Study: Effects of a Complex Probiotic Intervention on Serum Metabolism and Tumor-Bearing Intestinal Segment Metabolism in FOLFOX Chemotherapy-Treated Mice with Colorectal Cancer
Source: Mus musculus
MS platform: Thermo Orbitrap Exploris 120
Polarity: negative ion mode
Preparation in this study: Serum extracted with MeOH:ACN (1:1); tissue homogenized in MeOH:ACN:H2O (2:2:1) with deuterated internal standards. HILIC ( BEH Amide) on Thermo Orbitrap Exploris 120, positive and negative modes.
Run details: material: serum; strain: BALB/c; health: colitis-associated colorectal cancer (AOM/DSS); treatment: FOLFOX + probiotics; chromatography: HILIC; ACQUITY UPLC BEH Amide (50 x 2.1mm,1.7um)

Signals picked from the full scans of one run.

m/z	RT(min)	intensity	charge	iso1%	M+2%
404.104	3.84	1.3e5	1	13	-
401.130	3.84	2.7e4	-	-	-
256.091	3.84	2.6e4	-	-	-
574.993	3.84	2.5e4	-	-	-
174.088	3.86	1.6e5	1	7	-
259.065	3.87	6.2e4	-	-	-
131.082	3.87	5.0e4	-	-	-
330.031	3.87	3.4e4	-	-	-
237.083	3.87	3.0e4	-	-	-
152.059	3.88	5.2e5	-	-	-
146.046	3.88	4.3e5	1	6	-
416.178	3.88	1.2e5	-	-	-
237.037	3.88	7.5e4	-	-	-
231.023	3.88	7.4e4	-	-	-
250.031	3.88	3.9e4	-	-	-
256.044	3.88	3.9e4	-	-	-
173.056	3.88	3.7e4	-	-	-
365.058	3.88	2.9e4	-	-	-
168.027	3.88	2.5e4	-	-	-
332.033	3.88	2.3e4	-	-	-
320.110	3.88	2.1e4	-	-	-
342.092	3.88	2.1e4	-	-	-
336.078	3.88	1.9e4	-	-	-
307.114	3.90	2.6e4	-	-	-
288.120	3.90	2.3e4	-	-	-
338.047	3.90	2.2e4	-	-	-
245.077	3.92	3.2e4	-	-	-
146.973	3.92	2.7e4	-	-	-
503.210	3.94	3.4e4	-	-	-
226.048	3.95	1.4e5	-	-	-
147.963	3.95	3.0e4	-	-	-
254.014	3.95	2.4e4	-	-	-
321.063	3.95	2.1e4	-	-	-
217.082	3.97	4.9e4	-	-	-
344.957	3.97	3.6e4	-	-	-
442.992	3.97	2.1e4	-	-	-
590.966	3.98	2.3e4	-	-	-
469.029	3.98	2.2e4	-	-	-
133.014	3.99	1.7e5	-	-	-
239.114	4.01	1.8e5	1	9	-
324.092	4.01	5.2e4	-	-	-
321.117	4.01	2.4e4	-	-	-
408.015	4.01	2.4e4	-	-	-
429.994	4.01	2.3e4	-	-	-
388.028	4.01	2.1e4	-	-	-
386.033	4.02	1.4e5	-	-	-
426.960	4.02	3.6e4	-	-	-
162.939	4.04	3.6e4	-	-	-
167.931	4.04	3.3e4	-	-	-
247.093	4.05	2.4e4	-	-	-
463.011	4.05	2.4e4	-	-	-
225.099	4.06	1.2e5	-	-	-
146.958	4.06	3.1e4	-	-	-
508.963	4.06	3.0e4	-	-	-
232.978	4.06	2.8e4	-	-	-
146.960	4.06	2.8e4	-	-	-
173.957	4.06	2.7e4	-	-	-
381.008	4.06	2.4e4	-	-	-
315.927	4.06	1.8e4	-	-	-
288.949	4.10	6.4e5	-	-	-
270.938	4.10	4.6e5	-	-	-
203.067	4.10	4.9e4	-	-	-
89.024	4.12	1.6e6	1	4	-
101.024	4.12	4.7e5	-	-	-
314.859	4.12	2.7e5	1	11	18
176.933	4.12	2.1e5	-	-	-
130.087	4.12	1.3e5	-	-	-
297.243	4.12	1.1e5	-	-	-
112.051	4.12	1.1e5	-	-	-
156.926	4.12	1.0e5	-	-	-
123.902	4.12	9.9e4	-	-	-
121.029	4.12	6.5e4	-	-	-
275.021	4.12	5.1e4	-	-	-
122.024	4.12	5.0e4	-	-	-
234.903	4.12	4.8e4	-	-	-
254.220	4.12	4.3e4	-	-	-
328.235	4.12	4.3e4	-	-	-
125.024	4.12	3.7e4	-	-	-
87.008	4.12	3.7e4	-	-	-
223.082	4.12	3.6e4	-	-	-
185.056	4.12	3.2e4	-	-	-
134.047	4.12	3.1e4	-	-	-
115.040	4.12	3.0e4	-	-	-
684.101	4.12	2.9e4	-	-	-
203.022	4.12	2.9e4	-	-	-
278.219	4.12	2.8e4	-	-	-
162.982	4.12	2.7e4	-	-	-
143.071	4.12	2.7e4	-	-	-
199.133	4.12	2.6e4	-	-	-
437.290	4.12	2.6e4	-	-	-
349.020	4.12	2.4e4	-	-	-
195.926	4.13	1.8e6	-	-	-
236.883	4.13	1.7e6	-	-	-
176.916	4.13	1.4e6	-	-	-
254.893	4.13	1.1e6	-	-	-
336.857	4.13	1.0e6	-	-	-
97.959	4.13	7.6e5	-	-	-
259.838	4.13	7.1e5	-	-	-
314.876	4.13	4.2e5	-	-	-
292.894	4.13	3.6e5	-	-	-
